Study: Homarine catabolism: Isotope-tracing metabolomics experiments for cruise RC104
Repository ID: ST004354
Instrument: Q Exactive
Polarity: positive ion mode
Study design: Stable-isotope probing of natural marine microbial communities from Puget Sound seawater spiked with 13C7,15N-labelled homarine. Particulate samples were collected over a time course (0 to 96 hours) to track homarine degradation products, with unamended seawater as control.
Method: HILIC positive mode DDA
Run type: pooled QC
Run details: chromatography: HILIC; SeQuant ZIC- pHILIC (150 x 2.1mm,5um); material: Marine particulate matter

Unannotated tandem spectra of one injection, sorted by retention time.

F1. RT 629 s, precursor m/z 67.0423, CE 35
pic 54.3939 intensité 100; pic 55.8897 intensité 90; pic 50.0726 intensité 84

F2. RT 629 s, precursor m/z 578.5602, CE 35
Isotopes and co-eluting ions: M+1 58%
pic 285.0483 intensité 100; pic 226.8826 intensité 84; pic 65.0092 intensité 80; pic 211.9749 intensité 78; pic 541.0376 intensité 73; pic 542.0191 intensité 71; pic 440.2729 intensité 67; pic 377.8390 intensité 67; pic 141.0640 intensité 66; pic 60.0913 intensité 65

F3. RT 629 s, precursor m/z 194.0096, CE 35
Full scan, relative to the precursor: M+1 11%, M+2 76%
pic 72.0815 intensité 100; pic 135.0441 intensité 82; pic 123.0113 intensité 38; pic 58.0659 intensité 21; pic 71.0735 intensité 12; pic 91.9936 intensité 8; pic 74.0505 intensité 7

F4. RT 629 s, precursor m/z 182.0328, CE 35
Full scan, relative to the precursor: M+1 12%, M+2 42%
pic 136.0010 intensité 100; pic 117.9907 intensité 65; pic 159.0170 intensité 20; pic 141.0063 intensité 11; pic 99.9803 intensité 7; pic 58.9541 intensité 7; pic 122.0602 intensité 4

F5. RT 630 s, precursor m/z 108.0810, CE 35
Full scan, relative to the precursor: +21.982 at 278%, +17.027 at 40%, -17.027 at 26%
pic 108.0811 intensité 100; pic 75.9012 intensité 2

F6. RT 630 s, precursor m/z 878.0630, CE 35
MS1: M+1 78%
pic 340.0470 intensité 100; pic 179.0406 intensité 57; pic 342.0445 intensité 53; pic 287.0443 intensité 52; pic 181.0378 intensité 33; pic 177.0439 intensité 32; pic 285.0470 intensité 32; pic 395.0479 intensité 26; pic 289.0406 intensité 25; pic 338.0503 intensité 23

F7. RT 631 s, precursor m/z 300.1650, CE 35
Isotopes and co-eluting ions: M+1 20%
pic 69.9118 intensité 100; pic 160.8090 intensité 97; pic 72.9646 intensité 89; pic 103.0623 intensité 86; pic 69.9715 intensité 83

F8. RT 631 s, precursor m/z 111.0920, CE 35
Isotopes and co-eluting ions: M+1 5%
pic 111.0920 intensité 100; pic 70.0659 intensité 16

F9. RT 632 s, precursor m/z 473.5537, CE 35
pic 272.1155 intensité 100; pic 345.2050 intensité 95; pic 380.0760 intensité 91; pic 179.0400 intensité 90; pic 239.9017 intensité 88; pic 178.8933 intensité 88; pic 79.9240 intensité 88; pic 398.1196 intensité 85; pic 463.3515 intensité 83; pic 201.0586 intensité 81

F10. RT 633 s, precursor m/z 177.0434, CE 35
pic 149.0233 intensité 100; pic 76.9284 intensité 16; pic 153.9754 intensité 10; pic 153.9364 intensité 9; pic 135.9649 intensité 8; pic 69.8871 intensité 5; pic 72.9226 intensité 5

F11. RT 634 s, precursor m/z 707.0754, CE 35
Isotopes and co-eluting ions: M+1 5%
pic 336.0529 intensité 100; pic 177.0435 intensité 99; pic 283.0497 intensité 97; pic 88.0641 intensité 33; pic 71.0377 intensité 18; pic 230.0471 intensité 6; pic 105.0904 intensité 5; pic 124.0404 intensité 4

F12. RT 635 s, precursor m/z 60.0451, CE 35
pic 60.0645 intensité 100; pic 60.0452 intensité 79; pic 60.0582 intensité 33

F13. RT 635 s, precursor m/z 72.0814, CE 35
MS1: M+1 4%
pic 72.0815 intensité 100; pic 55.0550 intensité 12; pic 57.0581 intensité 4; pic 53.0393 intensité 1

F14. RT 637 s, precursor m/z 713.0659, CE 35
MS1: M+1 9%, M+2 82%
pic 179.0405 intensité 100; pic 338.0501 intensité 94; pic 177.0435 intensité 81; pic 285.0468 intensité 76; pic 340.0471 intensité 74; pic 287.0436 intensité 43; pic 88.0641 intensité 41; pic 283.0493 intensité 30; pic 336.0529 intensité 23; pic 181.0376 intensité 22

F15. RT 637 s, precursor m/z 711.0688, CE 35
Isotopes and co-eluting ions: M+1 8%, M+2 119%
pic 177.0435 intensité 100; pic 338.0498 intensité 96; pic 285.0467 intensité 78; pic 179.0405 intensité 77; pic 283.0498 intensité 52; pic 336.0529 intensité 46; pic 88.0641 intensité 44; pic 340.0469 intensité 27; pic 287.0436 intensité 20; pic 71.0377 intensité 17

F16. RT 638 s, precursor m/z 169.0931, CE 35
pic 104.0742 intensité 100; pic 122.0846 intensité 65; pic 169.0933 intensité 45; pic 124.0064 intensité 44; pic 151.0827 intensité 40; pic 74.9316 intensité 4; pic 105.9959 intensité 3

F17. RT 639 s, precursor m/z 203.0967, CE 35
pic 157.0915 intensité 100; pic 203.0969 intensité 96; pic 180.0271 intensité 8; pic 128.0650 intensité 4

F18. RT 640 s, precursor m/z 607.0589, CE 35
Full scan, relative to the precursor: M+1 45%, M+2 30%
pic 179.0406 intensité 100; pic 340.0474 intensité 81; pic 177.0436 intensité 79; pic 285.0468 intensité 71; pic 338.0501 intensité 63; pic 88.0642 intensité 55; pic 287.0441 intensité 52; pic 181.0374 intensité 29; pic 342.0456 intensité 25; pic 90.0611 intensité 22

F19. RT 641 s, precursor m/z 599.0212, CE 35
pic 218.8762 intensité 100; pic 402.7068 intensité 33; pic 72.9733 intensité 27; pic 67.0903 intensité 26; pic 73.0739 intensité 25; pic 153.0947 intensité 25; pic 108.1471 intensité 25

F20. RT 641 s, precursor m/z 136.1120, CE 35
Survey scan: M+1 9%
pic 136.1122 intensité 100; pic 121.0889 intensité 2

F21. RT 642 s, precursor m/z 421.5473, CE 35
pic 302.0002 intensité 100; pic 323.1396 intensité 70; pic 75.9562 intensité 64; pic 164.0444 intensité 62; pic 160.0250 intensité 61; pic 109.9960 intensité 55; pic 163.8568 intensité 54

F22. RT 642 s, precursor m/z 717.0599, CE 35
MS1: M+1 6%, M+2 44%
pic 179.0405 intensité 100; pic 340.0471 intensité 71; pic 287.0437 intensité 69; pic 181.0376 intensité 57; pic 342.0444 intensité 51; pic 285.0465 intensité 42; pic 177.0434 intensité 36; pic 289.0406 intensité 33; pic 88.0641 intensité 30; pic 338.0503 intensité 28

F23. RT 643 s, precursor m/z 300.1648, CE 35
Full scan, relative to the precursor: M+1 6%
pic 217.1918 intensité 100; pic 300.1651 intensité 26; pic 72.9361 intensité 17; pic 204.1978 intensité 16; pic 213.7640 intensité 16

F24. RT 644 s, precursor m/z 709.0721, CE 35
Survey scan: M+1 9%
pic 177.0435 intensité 100; pic 283.0497 intensité 64; pic 336.0529 intensité 60; pic 338.0500 intensité 59; pic 285.0470 intensité 39; pic 88.0641 intensité 31; pic 179.0405 intensité 30; pic 71.0377 intensité 17; pic 230.0471 intensité 6; pic 391.0528 intensité 5

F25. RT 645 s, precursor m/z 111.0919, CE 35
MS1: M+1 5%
pic 111.0921 intensité 100; pic 70.0659 intensité 16

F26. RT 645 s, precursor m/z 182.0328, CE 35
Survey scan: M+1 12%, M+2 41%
pic 136.0012 intensité 100; pic 117.9908 intensité 67; pic 159.0172 intensité 22; pic 141.0066 intensité 12; pic 99.9804 intensité 7; pic 58.9542 intensité 7

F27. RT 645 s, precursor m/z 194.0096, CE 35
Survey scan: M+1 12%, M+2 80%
pic 72.0815 intensité 100; pic 135.0442 intensité 86; pic 123.0112 intensité 42; pic 58.0659 intensité 25; pic 71.0736 intensité 11; pic 117.8504 intensité 9; pic 105.8641 intensité 8

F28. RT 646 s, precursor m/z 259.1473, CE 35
pic 186.9937 intensité 100; pic 117.9879 intensité 93; pic 212.9512 intensité 89; pic 185.8183 intensité 87; pic 167.9903 intensité 86; pic 92.0477 intensité 81; pic 143.9402 intensité 81; pic 154.0674 intensité 79; pic 155.9272 intensité 77; pic 136.8764 intensité 74

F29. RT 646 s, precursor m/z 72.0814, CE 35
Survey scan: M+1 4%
pic 72.0815 intensité 100; pic 55.0550 intensité 13; pic 57.0581 intensité 5

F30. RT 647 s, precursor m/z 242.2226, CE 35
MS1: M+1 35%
pic 242.2228 intensité 100; pic 226.1803 intensité 35; pic 180.1747 intensité 34; pic 196.0128 intensité 18; pic 195.9895 intensité 14; pic 219.0287 intensité 9; pic 172.9725 intensité 7; pic 100.0717 intensité 7; pic 225.1960 intensité 6; pic 124.9583 intensité 6

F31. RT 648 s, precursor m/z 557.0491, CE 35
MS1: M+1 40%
pic 221.9915 intensité 100; pic 222.0023 intensité 73; pic 320.3337 intensité 53; pic 156.8563 intensité 52; pic 212.0052 intensité 52; pic 274.3014 intensité 50; pic 325.7030 intensité 50; pic 112.0511 intensité 49; pic 182.8786 intensité 49; pic 530.4905 intensité 48

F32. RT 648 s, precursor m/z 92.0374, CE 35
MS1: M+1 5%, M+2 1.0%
pic 52.0190 intensité 100; pic 65.0267 intensité 22; pic 66.0219 intensité 9; pic 92.0373 intensité 8; pic 52.9015 intensité 7

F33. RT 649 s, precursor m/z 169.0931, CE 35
pic 104.0742 intensité 100; pic 122.0846 intensité 63; pic 124.0064 intensité 49; pic 169.0932 intensité 40; pic 151.0826 intensité 38; pic 74.9315 intensité 4; pic 105.9961 intensité 4

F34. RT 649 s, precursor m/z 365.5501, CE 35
pic 214.0901 intensité 100; pic 105.8954 intensité 83; pic 109.9482 intensité 76; pic 73.0982 intensité 73; pic 100.9923 intensité 71; pic 323.3724 intensité 70; pic 73.0414 intensité 68; pic 70.0391 intensité 67; pic 57.0236 intensité 64

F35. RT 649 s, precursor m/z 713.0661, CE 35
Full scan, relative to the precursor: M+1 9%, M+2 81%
pic 179.0405 intensité 100; pic 338.0500 intensité 78; pic 177.0435 intensité 77; pic 285.0467 intensité 76; pic 340.0470 intensité 61; pic 287.0436 intensité 40; pic 88.0641 intensité 38; pic 283.0496 intensité 30; pic 336.0535 intensité 23; pic 181.0375 intensité 18

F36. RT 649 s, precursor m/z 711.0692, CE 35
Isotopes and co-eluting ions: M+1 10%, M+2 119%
pic 177.0434 intensité 100; pic 338.0500 intensité 78; pic 285.0467 intensité 72; pic 179.0404 intensité 67; pic 283.0494 intensité 50; pic 336.0527 intensité 46; pic 88.0641 intensité 34; pic 340.0466 intensité 30; pic 287.0433 intensité 22; pic 71.0377 intensité 15

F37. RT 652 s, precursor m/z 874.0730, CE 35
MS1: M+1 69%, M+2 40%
pic 338.0497 intensité 100; pic 340.0473 intensité 92; pic 285.0464 intensité 77; pic 179.0405 intensité 68; pic 177.0434 intensité 60; pic 287.0437 intensité 36; pic 283.0500 intensité 34; pic 391.0532 intensité 33; pic 336.0526 intensité 32; pic 446.0543 intensité 29

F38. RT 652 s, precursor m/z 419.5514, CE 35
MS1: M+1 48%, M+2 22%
pic 88.0641 intensité 100; pic 177.0441 intensité 69; pic 251.0461 intensité 65; pic 378.3943 intensité 51; pic 179.0407 intensité 50; pic 71.0863 intensité 48; pic 105.0907 intensité 47; pic 149.0233 intensité 46; pic 93.8586 intensité 42; pic 107.8796 intensité 42

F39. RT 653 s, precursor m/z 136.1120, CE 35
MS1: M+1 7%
pic 136.1121 intensité 100; pic 121.0889 intensité 2

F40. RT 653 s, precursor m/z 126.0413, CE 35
pic 108.0118 intensité 100; pic 102.0224 intensité 58; pic 101.0256 intensité 44; pic 103.0258 intensité 38; pic 120.0326 intensité 36; pic 121.0156 intensité 34; pic 72.9382 intensité 34; pic 121.0362 intensité 22; pic 62.0354 intensité 21; pic 69.9332 intensité 19

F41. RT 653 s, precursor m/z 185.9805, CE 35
pic 139.9956 intensité 100; pic 121.9853 intensité 56; pic 163.0115 intensité 22; pic 145.0009 intensité 12; pic 116.1072 intensité 8; pic 62.9487 intensité 7; pic 120.9886 intensité 6; pic 144.1020 intensité 4; pic 130.1230 intensité 4; pic 170.1170 intensité 4

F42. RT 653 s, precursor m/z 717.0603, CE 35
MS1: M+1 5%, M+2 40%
pic 179.0405 intensité 100; pic 340.0470 intensité 80; pic 287.0437 intensité 69; pic 342.0442 intensité 62; pic 181.0376 intensité 57; pic 285.0468 intensité 49; pic 177.0435 intensité 46; pic 289.0410 intensité 44; pic 338.0499 intensité 37; pic 88.0642 intensité 33

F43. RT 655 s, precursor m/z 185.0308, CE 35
pic 138.9988 intensité 100; pic 137.9984 intensité 71; pic 120.9882 intensité 46; pic 119.9879 intensité 27; pic 95.0496 intensité 21; pic 162.0154 intensité 18; pic 144.0048 intensité 15; pic 161.0144 intensité 9; pic 143.0038 intensité 8; pic 180.0201 intensité 6

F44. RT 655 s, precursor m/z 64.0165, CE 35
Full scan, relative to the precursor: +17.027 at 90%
pic 64.0189 intensité 100; pic 60.0053 intensité 67; pic 57.4146 intensité 53

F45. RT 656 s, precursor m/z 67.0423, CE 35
pic 59.6415 intensité 100

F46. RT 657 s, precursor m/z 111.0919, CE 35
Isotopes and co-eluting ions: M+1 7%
pic 111.0919 intensité 100; pic 70.0658 intensité 16

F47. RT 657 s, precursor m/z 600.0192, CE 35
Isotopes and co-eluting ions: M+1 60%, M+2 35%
pic 226.8982 intensité 100; pic 519.4564 intensité 63; pic 290.2670 intensité 62; pic 290.9250 intensité 60; pic 563.8045 intensité 59; pic 251.1480 intensité 59; pic 367.8857 intensité 57; pic 218.0288 intensité 56; pic 207.8960 intensité 56; pic 79.9031 intensité 56

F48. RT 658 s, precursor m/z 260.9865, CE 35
pic 214.9555 intensité 100; pic 95.0496 intensité 99; pic 158.0812 intensité 89; pic 191.9396 intensité 63; pic 243.0866 intensité 48; pic 194.2256 intensité 46; pic 114.9171 intensité 43

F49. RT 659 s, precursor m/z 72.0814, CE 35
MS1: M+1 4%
pic 72.0815 intensité 100; pic 55.0550 intensité 13; pic 57.0581 intensité 4

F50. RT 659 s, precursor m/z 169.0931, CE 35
pic 104.0742 intensité 100; pic 122.0846 intensité 65; pic 169.0932 intensité 42; pic 151.0827 intensité 36; pic 124.0065 intensité 23; pic 75.0763 intensité 3; pic 89.0424 intensité 3

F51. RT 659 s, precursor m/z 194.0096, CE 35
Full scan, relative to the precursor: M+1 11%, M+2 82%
pic 72.0815 intensité 100; pic 135.0441 intensité 86; pic 123.0112 intensité 32; pic 58.0660 intensité 22; pic 147.0802 intensité 13; pic 70.0969 intensité 10; pic 56.9655 intensité 9; pic 131.0699 intensité 9; pic 71.0861 intensité 8

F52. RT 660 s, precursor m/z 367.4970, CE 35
pic 271.8141 intensité 100; pic 105.0703 intensité 85; pic 111.0657 intensité 71; pic 90.0655 intensité 64

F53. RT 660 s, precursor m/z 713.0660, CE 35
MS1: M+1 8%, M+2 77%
pic 179.0406 intensité 100; pic 338.0501 intensité 96; pic 177.0436 intensité 96; pic 285.0469 intensité 89; pic 340.0471 intensité 71; pic 287.0441 intensité 46; pic 88.0642 intensité 41; pic 283.0500 intensité 35; pic 336.0530 intensité 24; pic 181.0378 intensité 23

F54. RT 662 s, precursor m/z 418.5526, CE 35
pic 218.7951 intensité 100; pic 179.0407 intensité 35; pic 177.0433 intensité 33; pic 204.1473 intensité 24; pic 271.2578 intensité 23; pic 349.9493 intensité 23; pic 152.8796 intensité 23; pic 267.7274 intensité 23; pic 90.1257 intensité 22; pic 261.1640 intensité 21

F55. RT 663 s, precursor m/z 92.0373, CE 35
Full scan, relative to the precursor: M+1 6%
pic 52.0190 intensité 100; pic 65.0267 intensité 26; pic 66.0220 intensité 10; pic 66.9662 intensité 7; pic 73.0093 intensité 7

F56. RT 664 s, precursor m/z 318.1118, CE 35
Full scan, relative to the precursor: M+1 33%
pic 313.1063 intensité 100; pic 290.0905 intensité 60; pic 295.0964 intensité 58; pic 248.0437 intensité 39; pic 254.0334 intensité 25; pic 294.9847 intensité 17; pic 272.0803 intensité 17; pic 288.0753 intensité 13; pic 318.1127 intensité 12; pic 270.8833 intensité 11

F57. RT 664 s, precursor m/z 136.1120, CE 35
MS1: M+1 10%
pic 136.1121 intensité 100; pic 121.0888 intensité 2

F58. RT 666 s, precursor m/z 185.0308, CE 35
pic 138.9986 intensité 100; pic 137.9982 intensité 62; pic 120.9882 intensité 46; pic 119.9879 intensité 35; pic 162.0150 intensité 19; pic 161.0143 intensité 12; pic 95.0496 intensité 8; pic 144.0044 intensité 7; pic 61.9520 intensité 7; pic 143.0040 intensité 5

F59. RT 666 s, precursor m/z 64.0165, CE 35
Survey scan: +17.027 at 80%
pic 64.0190 intensité 100; pic 52.3331 intensité 92

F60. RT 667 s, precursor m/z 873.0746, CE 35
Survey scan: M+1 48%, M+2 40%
pic 217.0291 intensité 100; pic 340.0467 intensité 66; pic 338.0500 intensité 62; pic 217.0422 intensité 48; pic 179.0402 intensité 42; pic 301.9961 intensité 37; pic 283.0487 intensité 36; pic 339.0482 intensité 28; pic 336.0522 intensité 27; pic 177.0439 intensité 27

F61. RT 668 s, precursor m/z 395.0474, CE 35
pic 379.6989 intensité 100; pic 73.0320 intensité 84; pic 356.0525 intensité 71; pic 172.8464 intensité 65; pic 69.9536 intensité 62; pic 271.8604 intensité 62; pic 94.9582 intensité 60; pic 105.9953 intensité 59; pic 70.0111 intensité 58; pic 60.0739 intensité 57

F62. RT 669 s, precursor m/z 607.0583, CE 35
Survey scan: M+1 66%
pic 179.0405 intensité 100; pic 340.0476 intensité 91; pic 338.0495 intensité 86; pic 285.0464 intensité 68; pic 177.0436 intensité 62; pic 287.0434 intensité 54; pic 88.0641 intensité 46; pic 181.0374 intensité 31; pic 342.0449 intensité 28; pic 71.0376 intensité 27

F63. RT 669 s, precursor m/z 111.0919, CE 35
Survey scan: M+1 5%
pic 111.0920 intensité 100; pic 70.0658 intensité 16

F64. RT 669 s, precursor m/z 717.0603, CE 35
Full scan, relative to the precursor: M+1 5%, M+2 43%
pic 179.0406 intensité 100; pic 340.0472 intensité 79; pic 287.0439 intensité 74; pic 342.0444 intensité 62; pic 181.0376 intensité 51; pic 285.0469 intensité 49; pic 289.0408 intensité 40; pic 88.0642 intensité 38; pic 177.0435 intensité 33; pic 338.0500 intensité 27

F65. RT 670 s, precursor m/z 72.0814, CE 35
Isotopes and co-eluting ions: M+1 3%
pic 72.0815 intensité 100; pic 55.0550 intensité 15; pic 57.0581 intensité 5; pic 56.0503 intensité 1

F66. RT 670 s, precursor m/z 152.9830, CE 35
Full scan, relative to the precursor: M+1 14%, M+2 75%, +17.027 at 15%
pic 125.0712 intensité 100; pic 93.0703 intensité 95; pic 130.0169 intensité 74; pic 60.0005 intensité 68; pic 69.9685 intensité 68; pic 59.0692 intensité 66; pic 59.9685 intensité 61

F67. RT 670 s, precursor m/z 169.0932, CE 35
pic 104.0742 intensité 100; pic 124.0064 intensité 71; pic 122.0846 intensité 57; pic 169.0931 intensité 42; pic 151.0827 intensité 34; pic 74.9316 intensité 26; pic 151.9784 intensité 18; pic 133.9681 intensité 9; pic 105.9961 intensité 8; pic 75.0762 intensité 4

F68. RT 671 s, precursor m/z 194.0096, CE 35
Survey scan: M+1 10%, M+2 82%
pic 72.0815 intensité 100; pic 135.0440 intensité 94; pic 123.0110 intensité 27; pic 58.0658 intensité 13; pic 71.0736 intensité 12; pic 147.0808 intensité 11

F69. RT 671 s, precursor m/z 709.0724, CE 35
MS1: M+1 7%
pic 177.0434 intensité 100; pic 336.0529 intensité 75; pic 283.0496 intensité 74; pic 338.0499 intensité 53; pic 285.0467 intensité 43; pic 88.0641 intensité 34; pic 179.0404 intensité 27; pic 71.0377 intensité 14; pic 217.0543 intensité 11; pic 230.0466 intensité 6

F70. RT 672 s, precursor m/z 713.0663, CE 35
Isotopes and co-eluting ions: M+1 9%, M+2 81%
pic 177.0435 intensité 100; pic 338.0499 intensité 92; pic 285.0468 intensité 89; pic 179.0405 intensité 89; pic 340.0472 intensité 70; pic 88.0642 intensité 46; pic 287.0439 intensité 46; pic 283.0498 intensité 42; pic 181.0375 intensité 27; pic 336.0529 intensité 26

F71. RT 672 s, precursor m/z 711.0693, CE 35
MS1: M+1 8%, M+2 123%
pic 177.0434 intensité 100; pic 338.0500 intensité 85; pic 285.0469 intensité 78; pic 179.0406 intensité 62; pic 283.0496 intensité 50; pic 336.0528 intensité 43; pic 88.0641 intensité 39; pic 340.0468 intensité 33; pic 287.0435 intensité 18; pic 71.0377 intensité 16

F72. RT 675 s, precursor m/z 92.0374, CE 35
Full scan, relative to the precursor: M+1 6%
pic 52.0190 intensité 100; pic 65.0267 intensité 13; pic 51.8387 intensité 9; pic 64.5919 intensité 9; pic 73.2107 intensité 8; pic 62.4407 intensité 8; pic 64.9815 intensité 7; pic 57.8610 intensité 7; pic 50.8279 intensité 7

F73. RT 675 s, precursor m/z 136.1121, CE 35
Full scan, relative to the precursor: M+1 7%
pic 136.1122 intensité 100; pic 121.0889 intensité 2

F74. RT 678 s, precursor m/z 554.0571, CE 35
pic 246.7944 intensité 100; pic 328.0247 intensité 92; pic 549.7145 intensité 91; pic 454.5012 intensité 88; pic 305.3070 intensité 85

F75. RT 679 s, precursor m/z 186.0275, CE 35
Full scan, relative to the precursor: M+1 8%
pic 139.9957 intensité 100; pic 121.9852 intensité 53; pic 163.0117 intensité 25; pic 145.0010 intensité 13; pic 137.0708 intensité 10; pic 150.0789 intensité 5; pic 62.9486 intensité 5; pic 186.0276 intensité 4; pic 163.0191 intensité 4

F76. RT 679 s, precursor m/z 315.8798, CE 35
pic 104.1074 intensité 100; pic 217.8922 intensité 11; pic 86.0970 intensité 4; pic 260.0290 intensité 4; pic 236.1513 intensité 3

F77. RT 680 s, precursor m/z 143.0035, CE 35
pic 137.9982 intensité 100; pic 119.9879 intensité 39; pic 60.9512 intensité 17; pic 143.0037 intensité 5; pic 119.0191 intensité 4

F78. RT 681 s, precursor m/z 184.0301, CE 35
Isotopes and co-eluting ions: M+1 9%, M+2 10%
pic 137.9982 intensité 100; pic 119.9878 intensité 64; pic 161.0142 intensité 21; pic 143.0037 intensité 11; pic 101.9775 intensité 6; pic 60.9513 intensité 6; pic 86.0971 intensité 4

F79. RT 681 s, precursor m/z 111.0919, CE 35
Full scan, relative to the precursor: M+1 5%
pic 111.0920 intensité 100; pic 70.0658 intensité 16

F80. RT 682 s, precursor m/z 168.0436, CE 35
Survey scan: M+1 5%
pic 145.0277 intensité 100; pic 102.0223 intensité 85; pic 120.0327 intensité 62; pic 163.0382 intensité 31; pic 163.0199 intensité 30; pic 122.0118 intensité 29; pic 145.0094 intensité 27; pic 140.0222 intensité 14; pic 168.0437 intensité 13; pic 140.0039 intensité 13

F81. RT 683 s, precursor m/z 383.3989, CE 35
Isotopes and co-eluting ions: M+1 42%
pic 266.9567 intensité 100; pic 193.1334 intensité 57; pic 290.9267 intensité 42; pic 185.0834 intensité 36; pic 242.9525 intensité 36; pic 102.1241 intensité 36

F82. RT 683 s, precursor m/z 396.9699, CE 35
pic 374.0472 intensité 100; pic 216.0056 intensité 82; pic 234.0162 intensité 59; pic 192.9895 intensité 58; pic 211.0001 intensité 42; pic 86.0970 intensité 31; pic 182.9125 intensité 28; pic 186.8617 intensité 27; pic 314.9731 intensité 27; pic 260.8341 intensité 26

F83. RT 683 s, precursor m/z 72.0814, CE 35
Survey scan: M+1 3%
pic 72.0815 intensité 100; pic 55.0550 intensité 17; pic 57.0581 intensité 5

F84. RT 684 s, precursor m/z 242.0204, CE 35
pic 195.9881 intensité 100; pic 213.9982 intensité 73; pic 168.0784 intensité 45; pic 219.0039 intensité 40; pic 237.0140 intensité 27; pic 172.9726 intensité 26; pic 177.9778 intensité 21; pic 194.9874 intensité 14; pic 212.9977 intensité 12; pic 154.9623 intensité 12

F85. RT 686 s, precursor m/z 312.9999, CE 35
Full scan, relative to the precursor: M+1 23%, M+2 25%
pic 91.0547 intensité 100; pic 176.0254 intensité 98; pic 158.0149 intensité 89; pic 134.9991 intensité 46; pic 219.0703 intensité 39; pic 181.0312 intensité 35; pic 153.0096 intensité 34; pic 199.0417 intensité 30; pic 149.0232 intensité 28; pic 193.1339 intensité 28

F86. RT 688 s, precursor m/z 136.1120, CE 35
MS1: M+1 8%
pic 136.1122 intensité 100; pic 121.0888 intensité 2

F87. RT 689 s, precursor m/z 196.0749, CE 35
pic 172.9584 intensité 100; pic 132.0326 intensité 21; pic 190.9689 intensité 17; pic 190.9565 intensité 16; pic 150.9767 intensité 15; pic 154.9477 intensité 15; pic 191.0699 intensité 13; pic 173.0591 intensité 10; pic 72.0816 intensité 7; pic 168.9872 intensité 7

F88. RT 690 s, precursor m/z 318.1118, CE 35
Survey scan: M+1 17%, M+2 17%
pic 313.1066 intensité 100; pic 290.0906 intensité 84; pic 295.0960 intensité 70; pic 248.0438 intensité 45; pic 254.0332 intensité 25; pic 270.0641 intensité 20; pic 272.0437 intensité 18; pic 288.0749 intensité 18; pic 272.0800 intensité 17; pic 230.0333 intensité 15

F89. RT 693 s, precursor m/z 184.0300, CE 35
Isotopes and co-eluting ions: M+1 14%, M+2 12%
pic 137.9980 intensité 100; pic 119.9879 intensité 46; pic 156.0078 intensité 37; pic 161.0140 intensité 30; pic 161.0295 intensité 19; pic 179.0238 intensité 18; pic 86.0970 intensité 13; pic 143.0190 intensité 13; pic 155.0069 intensité 13; pic 119.0192 intensité 12

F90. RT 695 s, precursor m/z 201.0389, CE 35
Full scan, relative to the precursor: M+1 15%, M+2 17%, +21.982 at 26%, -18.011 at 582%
pic 178.0228 intensité 100; pic 155.0069 intensité 95; pic 172.9729 intensité 80; pic 160.0125 intensité 66; pic 154.9696 intensité 63; pic 136.9966 intensité 56; pic 195.9883 intensité 53; pic 196.0123 intensité 42; pic 136.9586 intensité 41; pic 154.9623 intensité 39

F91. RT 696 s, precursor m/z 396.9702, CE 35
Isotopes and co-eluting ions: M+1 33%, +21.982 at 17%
pic 215.1629 intensité 100; pic 192.9892 intensité 39; pic 211.0001 intensité 36; pic 216.0054 intensité 31; pic 239.0214 intensité 22; pic 234.0157 intensité 18; pic 370.8963 intensité 14; pic 380.0070 intensité 14; pic 64.9334 intensité 11; pic 211.7965 intensité 10

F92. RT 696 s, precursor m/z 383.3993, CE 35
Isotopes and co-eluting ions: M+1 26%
pic 266.9570 intensité 100; pic 248.9474 intensité 41; pic 290.9240 intensité 40; pic 267.9574 intensité 39; pic 308.9360 intensité 33; pic 289.9733 intensité 32; pic 301.9767 intensité 25; pic 253.0772 intensité 24; pic 139.1757 intensité 22; pic 101.0851 intensité 21

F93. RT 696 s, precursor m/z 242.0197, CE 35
pic 195.9877 intensité 100; pic 213.9982 intensité 79; pic 219.0042 intensité 42; pic 237.0143 intensité 33; pic 218.9663 intensité 28; pic 194.9867 intensité 18; pic 213.9771 intensité 14; pic 212.9979 intensité 12; pic 151.9774 intensité 9; pic 242.0197 intensité 8

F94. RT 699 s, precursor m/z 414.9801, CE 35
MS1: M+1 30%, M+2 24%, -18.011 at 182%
pic 251.9811 intensité 100; pic 119.0860 intensité 73; pic 274.9967 intensité 35; pic 233.9367 intensité 32; pic 201.1250 intensité 29; pic 73.0537 intensité 28; pic 226.8768 intensité 27; pic 213.7977 intensité 25; pic 158.1938 intensité 25; pic 115.0694 intensité 24

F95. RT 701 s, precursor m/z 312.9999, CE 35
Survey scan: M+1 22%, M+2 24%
pic 176.0255 intensité 100; pic 91.0548 intensité 79; pic 158.0151 intensité 72; pic 215.8163 intensité 66; pic 199.0419 intensité 41; pic 181.0310 intensité 37; pic 134.9989 intensité 37; pic 149.0237 intensité 28; pic 153.0097 intensité 25; pic 307.9377 intensité 20

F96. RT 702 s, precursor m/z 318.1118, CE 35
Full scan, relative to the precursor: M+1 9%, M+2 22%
pic 313.1064 intensité 100; pic 290.0904 intensité 72; pic 295.0957 intensité 70; pic 248.0437 intensité 40; pic 254.0330 intensité 21; pic 318.1116 intensité 18; pic 270.0641 intensité 18; pic 272.0800 intensité 16; pic 288.0744 intensité 16; pic 230.0329 intensité 13

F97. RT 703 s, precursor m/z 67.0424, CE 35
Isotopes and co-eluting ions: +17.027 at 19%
pic 67.0298 intensité 100; pic 67.0379 intensité 31; pic 67.0424 intensité 21; pic 67.0550 intensité 21; pic 66.0554 intensité 17; pic 66.0094 intensité 15

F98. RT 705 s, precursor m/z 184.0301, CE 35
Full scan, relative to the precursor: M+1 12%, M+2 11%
pic 137.9980 intensité 100; pic 119.9878 intensité 41; pic 156.0077 intensité 38; pic 161.0139 intensité 29; pic 179.0239 intensité 18; pic 155.0068 intensité 14; pic 136.9963 intensité 11; pic 143.0037 intensité 10; pic 161.0407 intensité 7; pic 117.0513 intensité 5

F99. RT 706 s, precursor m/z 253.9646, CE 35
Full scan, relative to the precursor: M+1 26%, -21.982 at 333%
pic 212.9384 intensité 100; pic 230.9486 intensité 99; pic 248.9468 intensité 74; pic 253.9642 intensité 19; pic 176.0258 intensité 7; pic 226.8775 intensité 6; pic 70.0132 intensité 6; pic 67.9148 intensité 5; pic 211.8131 intensité 5; pic 61.9586 intensité 5

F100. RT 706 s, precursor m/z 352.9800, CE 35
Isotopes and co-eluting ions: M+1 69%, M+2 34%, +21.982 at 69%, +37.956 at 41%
pic 214.2689 intensité 100; pic 192.9896 intensité 86; pic 211.0002 intensité 76; pic 216.0051 intensité 64; pic 234.0155 intensité 55; pic 214.2557 intensité 50; pic 239.0217 intensité 39; pic 326.8832 intensité 16; pic 302.2531 intensité 13; pic 302.0021 intensité 13

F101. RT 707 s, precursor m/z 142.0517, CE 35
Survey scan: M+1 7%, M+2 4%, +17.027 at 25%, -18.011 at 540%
pic 136.9964 intensité 100; pic 137.0019 intensité 72; pic 118.9916 intensité 27; pic 59.9549 intensité 17; pic 96.0529 intensité 17; pic 118.9676 intensité 16; pic 101.0255 intensité 16; pic 62.0266 intensité 11; pic 60.0690 intensité 9; pic 136.0188 intensité 9

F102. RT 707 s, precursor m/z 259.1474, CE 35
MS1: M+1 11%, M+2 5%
pic 212.9761 intensité 100; pic 235.9921 intensité 86; pic 218.0266 intensité 22; pic 105.1107 intensité 16; pic 104.1075 intensité 13; pic 217.1583 intensité 11; pic 209.9677 intensité 10; pic 184.0851 intensité 5; pic 244.1053 intensité 5; pic 84.0450 intensité 5

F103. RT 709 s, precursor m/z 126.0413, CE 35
pic 102.0224 intensité 100; pic 103.0256 intensité 81; pic 121.0360 intensité 71; pic 120.0328 intensité 67; pic 101.0255 intensité 61; pic 121.0151 intensité 57; pic 119.0357 intensité 51; pic 103.0196 intensité 16; pic 84.9277 intensité 16; pic 120.0142 intensité 11

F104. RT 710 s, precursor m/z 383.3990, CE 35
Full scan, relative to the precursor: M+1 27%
pic 214.1166 intensité 100; pic 214.1297 intensité 96; pic 266.9575 intensité 55; pic 248.9475 intensité 22; pic 301.9739 intensité 19; pic 308.9366 intensité 19; pic 267.9593 intensité 18; pic 290.9236 intensité 16; pic 279.7259 intensité 15; pic 132.0142 intensité 15

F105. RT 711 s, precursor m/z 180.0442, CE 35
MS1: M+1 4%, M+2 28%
pic 153.0094 intensité 100; pic 134.9989 intensité 97; pic 176.0254 intensité 54; pic 158.0149 intensité 35; pic 116.9886 intensité 7

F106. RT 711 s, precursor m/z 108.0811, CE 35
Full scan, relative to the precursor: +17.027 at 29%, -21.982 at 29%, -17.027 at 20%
pic 108.0811 intensité 100; pic 86.7533 intensité 2; pic 61.8874 intensité 1; pic 83.2545 intensité 1; pic 95.6774 intensité 1; pic 69.7656 intensité 1; pic 62.2874 intensité 1; pic 52.5796 intensité 1; pic 57.7021 intensité 1

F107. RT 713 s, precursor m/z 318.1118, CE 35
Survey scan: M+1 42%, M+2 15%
pic 313.1065 intensité 100; pic 290.0905 intensité 73; pic 295.0959 intensité 72; pic 248.0437 intensité 49; pic 254.0334 intensité 27; pic 270.0645 intensité 20; pic 318.1122 intensité 20; pic 272.0801 intensité 19; pic 272.0436 intensité 16; pic 288.0747 intensité 13

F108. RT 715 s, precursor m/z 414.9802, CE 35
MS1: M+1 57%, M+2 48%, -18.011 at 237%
pic 251.9812 intensité 100; pic 220.2140 intensité 100; pic 119.0860 intensité 86; pic 254.9753 intensité 61; pic 72.9914 intensité 42; pic 69.9750 intensité 39; pic 301.9952 intensité 35; pic 72.9863 intensité 34; pic 65.0799 intensité 32; pic 329.9086 intensité 32

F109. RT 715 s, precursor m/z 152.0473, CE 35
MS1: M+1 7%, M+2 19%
pic 152.0472 intensité 100; pic 59.0737 intensité 24; pic 58.0659 intensité 17; pic 135.0666 intensité 4; pic 88.0584 intensité 3; pic 129.0200 intensité 1; pic 119.0358 intensité 1; pic 124.0757 intensité 1; pic 73.0702 intensité 1; pic 147.0307 intensité 1

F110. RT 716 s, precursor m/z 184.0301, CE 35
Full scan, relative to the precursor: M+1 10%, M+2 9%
pic 137.9980 intensité 100; pic 119.9878 intensité 44; pic 156.0078 intensité 38; pic 161.0138 intensité 33; pic 179.0238 intensité 27; pic 155.0069 intensité 17; pic 136.9964 intensité 12; pic 143.0038 intensité 8; pic 161.0407 intensité 8; pic 135.0618 intensité 8

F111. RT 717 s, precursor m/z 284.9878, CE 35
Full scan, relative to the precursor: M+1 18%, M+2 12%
pic 150.9766 intensité 100; pic 173.9924 intensité 61; pic 251.2552 intensité 61; pic 119.8537 intensité 49; pic 217.0750 intensité 48; pic 68.9086 intensité 47; pic 162.8859 intensité 47; pic 201.8416 intensité 46; pic 62.0723 intensité 45

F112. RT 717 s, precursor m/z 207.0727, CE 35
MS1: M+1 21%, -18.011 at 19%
pic 143.0302 intensité 100; pic 161.0406 intensité 45; pic 100.0248 intensité 37; pic 198.9710 intensité 17; pic 166.0462 intensité 14; pic 118.0352 intensité 12; pic 129.1320 intensité 11; pic 54.0155 intensité 11; pic 113.8503 intensité 10

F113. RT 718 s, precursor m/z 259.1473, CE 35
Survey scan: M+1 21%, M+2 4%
pic 212.9760 intensité 100; pic 235.9920 intensité 84; pic 217.1585 intensité 8; pic 230.9869 intensité 7; pic 84.0450 intensité 7; pic 57.0707 intensité 7; pic 209.9677 intensité 5; pic 241.1590 intensité 5; pic 146.8713 intensité 4; pic 125.8841 intensité 4

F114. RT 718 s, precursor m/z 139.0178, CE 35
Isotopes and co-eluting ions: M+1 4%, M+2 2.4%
pic 56.9656 intensité 100; pic 116.0020 intensité 11; pic 97.9918 intensité 8; pic 118.9536 intensité 6; pic 62.0754 intensité 6; pic 55.0730 intensité 5

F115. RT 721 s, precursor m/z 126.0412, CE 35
pic 103.0256 intensité 100; pic 102.0224 intensité 83; pic 120.0328 intensité 71; pic 121.0361 intensité 61; pic 121.0152 intensité 60; pic 101.0253 intensité 56; pic 119.0360 intensité 49; pic 103.0194 intensité 21; pic 126.0416 intensité 19; pic 101.0223 intensité 13

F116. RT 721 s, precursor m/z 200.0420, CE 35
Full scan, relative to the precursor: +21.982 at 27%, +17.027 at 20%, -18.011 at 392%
pic 154.0102 intensité 100; pic 177.0264 intensité 92; pic 136.0001 intensité 85; pic 194.9862 intensité 76; pic 159.0156 intensité 72; pic 150.9763 intensité 39; pic 76.9286 intensité 38; pic 171.9764 intensité 33; pic 153.9756 intensité 28; pic 152.9741 intensité 25

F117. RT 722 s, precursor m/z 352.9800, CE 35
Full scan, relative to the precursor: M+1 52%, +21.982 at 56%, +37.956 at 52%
pic 192.9896 intensité 100; pic 211.0000 intensité 95; pic 216.0053 intensité 91; pic 234.0156 intensité 63; pic 239.0221 intensité 35; pic 326.8852 intensité 16; pic 61.9747 intensité 16; pic 162.2044 intensité 16; pic 270.8945 intensité 15; pic 83.9514 intensité 14

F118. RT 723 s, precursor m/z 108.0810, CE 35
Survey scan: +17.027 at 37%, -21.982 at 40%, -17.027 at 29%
pic 108.0811 intensité 100; pic 73.0352 intensité 2; pic 61.9357 intensité 1; pic 73.0040 intensité 1; pic 105.1158 intensité 1
